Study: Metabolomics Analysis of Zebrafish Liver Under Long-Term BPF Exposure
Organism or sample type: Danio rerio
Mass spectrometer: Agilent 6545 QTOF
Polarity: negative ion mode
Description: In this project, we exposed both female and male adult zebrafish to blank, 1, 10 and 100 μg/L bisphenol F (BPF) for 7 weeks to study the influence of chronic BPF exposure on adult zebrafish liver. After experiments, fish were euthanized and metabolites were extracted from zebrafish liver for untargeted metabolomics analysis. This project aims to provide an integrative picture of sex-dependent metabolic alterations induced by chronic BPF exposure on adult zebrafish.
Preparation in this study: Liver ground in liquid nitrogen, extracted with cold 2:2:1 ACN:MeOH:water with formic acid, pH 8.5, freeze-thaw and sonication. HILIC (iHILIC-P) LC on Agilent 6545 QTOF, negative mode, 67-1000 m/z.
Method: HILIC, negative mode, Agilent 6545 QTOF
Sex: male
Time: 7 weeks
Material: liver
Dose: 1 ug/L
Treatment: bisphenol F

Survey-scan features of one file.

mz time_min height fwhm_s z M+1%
319.2 0.93 4.5e2 5 - -
362.2 0.95 2.7e3 6 1 24
297.2 0.95 2.6e3 6 1 19
719.5 0.95 8.9e2 5 - -
434.2 0.95 6.9e2 5 - -
229.1 0.95 6.0e2 5 - -
143.1 0.95 4.7e2 16 - -
388.2 0.95 4.6e2 12 - -
793.6 0.95 4.0e2 12 - -
283.3 0.96 4.3e4 3 1 14
327.2 0.96 3.7e4 6 1 16
834.5 0.96 1.9e4 5 1 42
605.4 0.96 3.1e3 6 1 35
909.6 0.96 1.5e3 5 1 46
269.2 0.96 6.2e2 5 - -
810.5 0.96 6.1e2 5 - -
905.5 0.96 5.4e2 4 - -
337.3 0.96 4.9e2 6 - -
311.3 0.96 4.6e2 4 - -
349.3 0.96 3.6e2 5 - -
332.2 0.96 3.3e2 4 - -
848.6 0.96 3.2e2 10 - -
255.2 0.98 7.8e4 5 1 12
885.6 0.98 2.1e4 5 1 35
883.5 0.98 1.8e4 5 1 39
281.3 0.98 1.4e4 6 1 16
279.2 0.98 1.3e4 6 1 20
806.5 0.98 6.9e3 5 1 41
301.2 0.98 5.9e3 7 1 17
881.5 0.98 5.8e3 5 1 37
857.5 0.98 3.3e3 6 1 44
303.2 0.98 2.9e3 7 1 23
305.2 0.98 2.1e3 7 - -
855.5 0.98 1.5e3 6 1 50
454.2 0.98 1.4e3 6 - -
907.5 0.98 1.2e3 6 1 57
911.6 0.98 1.0e3 5 - -
277.2 0.98 8.9e2 5 - -
654.3 0.98 8.8e2 6 - -
832.5 0.98 8.8e2 6 1 72
499.3 0.98 8.0e2 7 - -
860.5 0.98 6.0e2 5 1 65
271.2 0.98 4.5e2 6 - -
297.2 0.98 4.5e2 6 - -
879.5 0.98 4.4e2 7 - -
331.3 0.98 3.7e2 4 - -
555.3 0.98 3.5e2 4 - -
249.0 1.00 4.3e4 28 - -
227.2 1.00 1.6e3 7 - -
253.2 1.00 1.4e3 6 - -
378.2 1.00 1.3e3 7 - -
309.2 1.00 7.7e2 11 - -
312.3 1.00 7.3e2 6 - -
241.2 1.00 5.2e2 7 - -
125.9 1.00 4.8e2 7 - -
293.2 1.01 1.1e5 6 1 11
429.4 1.01 1.1e4 6 1 27
697.3 1.01 6.3e3 5 1 32
269.1 1.01 1.1e3 8 - -
236.1 1.01 1.1e3 6 - -
513.3 1.01 5.1e2 8 - -
591.4 1.01 4.9e2 9 - -
607.4 1.01 4.8e2 7 - -
299.3 1.01 4.2e2 7 - -
681.3 1.01 3.9e2 4 - -
277.2 1.01 3.3e2 7 - -
515.3 1.03 2.9e4 7 1 21
790.5 1.03 7.0e3 7 1 38
788.5 1.03 2.7e3 7 1 38
336.3 1.03 1.8e3 6 1 24
766.5 1.03 1.4e3 8 1 36
786.5 1.03 1.4e3 7 1 47
746.5 1.03 1.4e3 7 - -
535.5 1.03 1.2e3 6 - -
309.2 1.03 1.0e3 10 - -
536.5 1.03 8.6e2 6 - -
221.2 1.03 7.4e2 6 - -
772.5 1.03 3.4e2 5 - -
762.5 1.05 1.2e4 6 1 40
764.5 1.05 4.1e3 8 1 38
736.5 1.05 1.8e3 7 1 38
199.2 1.05 9.6e2 8 - -
738.5 1.05 8.6e2 7 1 36
816.5 1.05 6.6e2 11 1 59
748.5 1.05 5.2e2 10 - -
205.2 1.05 4.9e2 6 - -
776.5 1.05 3.8e2 4 - -
892.6 1.06 7.7e3 7 1 42
890.6 1.06 4.8e3 7 1 48
894.6 1.06 3.5e3 8 1 45
938.6 1.06 2.1e3 7 1 62
912.5 1.06 2.1e3 8 1 50
114.9 1.06 1.5e3 11 - -
960.6 1.06 1.1e3 7 1 48
878.6 1.06 7.9e2 6 - -
239.1 1.06 5.2e2 11 - -
183.0 1.06 5.1e2 19 - -
920.6 1.06 5.0e2 7 - -
874.6 1.06 4.3e2 6 - -
934.6 1.06 4.0e2 5 - -
932.6 1.06 3.9e2 4 - -
267.2 1.06 3.4e2 9 - -
866.6 1.08 1.0e5 7 1 40
820.6 1.08 1.7e4 8 1 38
840.5 1.08 1.4e4 7 1 37
818.6 1.08 9.0e3 8 1 36
850.6 1.08 5.5e3 8 1 46
852.6 1.08 4.3e3 7 1 39
844.6 1.08 2.0e3 8 1 37
864.5 1.08 1.9e3 8 1 49
846.6 1.08 1.7e3 7 1 43
804.6 1.08 1.3e3 9 1 51
880.6 1.08 1.1e3 8 1 54
848.6 1.08 1.1e3 6 1 34
824.5 1.08 1.1e3 9 1 47
876.6 1.08 6.8e2 8 - -
826.6 1.08 6.7e2 7 - -
794.6 1.08 6.1e2 7 - -
888.5 1.08 4.8e2 15 - -
253.2 1.08 3.8e2 11 - -
346.1 1.08 3.7e2 4 - -
828.6 1.08 3.6e2 7 - -
248.1 1.10 6.7e2 7 - -
802.6 1.10 6.2e2 9 - -
157.1 1.11 1.0e4 7 1 8
171.1 1.11 5.5e3 7 1 11
165.0 1.13 5.1e2 6 - -
364.2 1.13 4.1e2 4 - -
143.1 1.15 1.9e3 4 - -
873.7 1.15 4.3e2 9 - -
529.3 1.16 2.2e3 9 1 31
545.3 1.16 4.3e2 12 - -
531.3 1.18 4.5e5 7 1 23
113.0 1.18 4.0e3 6 - -
155.1 1.18 5.2e2 4 - -
125.9 1.18 4.8e2 33 - -
381.2 1.18 4.0e2 20 - -
498.3 1.20 5.9e3 6 1 23
763.6 1.20 4.4e3 8 1 40
222.1 1.20 1.0e3 6 - -
69.0 1.20 7.7e2 6 - -
185.0 1.21 7.8e2 9 - -
129.1 1.23 1.1e3 4 - -
220.1 1.23 9.5e2 6 - -
628.3 1.25 3.2e3 5 1 33
524.3 1.25 1.9e3 5 1 29
619.3 1.25 1.0e3 4 - -
129.1 1.25 7.8e2 5 - -
650.4 1.25 5.9e2 4 - -
582.3 1.26 4.9e3 4 1 20
480.3 1.26 3.8e3 5 - -
584.4 1.26 3.5e3 4 - -
547.3 1.26 2.4e3 5 - -
580.3 1.26 2.3e3 4 - -
599.3 1.26 1.5e3 5 - -
237.1 1.26 1.3e3 12 - -
602.3 1.26 7.8e2 4 - -
352.3 1.26 7.2e2 27 - -
556.3 1.28 4.6e4 4 1 19
514.3 1.28 1.8e4 3 1 22
91.0 1.28 1.3e4 43 - -
103.0 1.28 5.0e3 4 - -
452.3 1.28 2.7e3 4 - -
540.3 1.28 2.7e3 4 - -
115.1 1.28 2.0e3 4 - -
409.2 1.28 1.1e3 4 - -
75.0 1.28 8.3e2 36 - -
101.0 1.28 7.9e2 5 - -
213.1 1.28 6.8e2 4 - -
93.0 1.28 4.0e2 41 - -
242.1 1.30 8.6e3 4 1 11
89.0 1.31 9.2e2 8 - -
296.1 1.31 3.7e2 4 - -
84.0 1.33 1.9e3 18 - -
215.1 1.33 6.0e2 14 - -
229.1 1.33 3.4e2 7 - -
147.0 1.33 3.4e2 6 - -
95.0 1.35 1.4e4 68 - -
169.1 1.35 1.1e3 11 - -
77.0 1.35 1.0e3 65 - -
140.1 1.35 4.9e2 8 - -
214.0 1.35 4.9e2 14 - -
173.1 1.35 4.3e2 9 - -
705.3 1.36 3.6e3 13 1 35
184.1 1.36 5.8e2 12 - -
232.9 1.36 5.0e2 11 - -
173.0 1.38 3.5e3 15 1 11
208.9 1.38 7.2e2 21 - -
343.1 1.38 5.4e2 8 - -
154.9 1.39 7.5e2 12 - -
339.2 1.39 6.6e2 27 - -
513.2 1.39 3.3e2 9 - -
560.9 1.41 6.1e2 24 - -
210.9 1.41 3.9e2 9 - -
105.9 1.43 5.2e2 46 - -
336.9 1.46 5.1e2 28 - -
485.1 1.46 4.3e2 23 - -
101.1 1.61 4.2e2 10 - -
339.9 1.64 1.6e3 42 - -
337.9 1.66 4.1e3 42 1 20
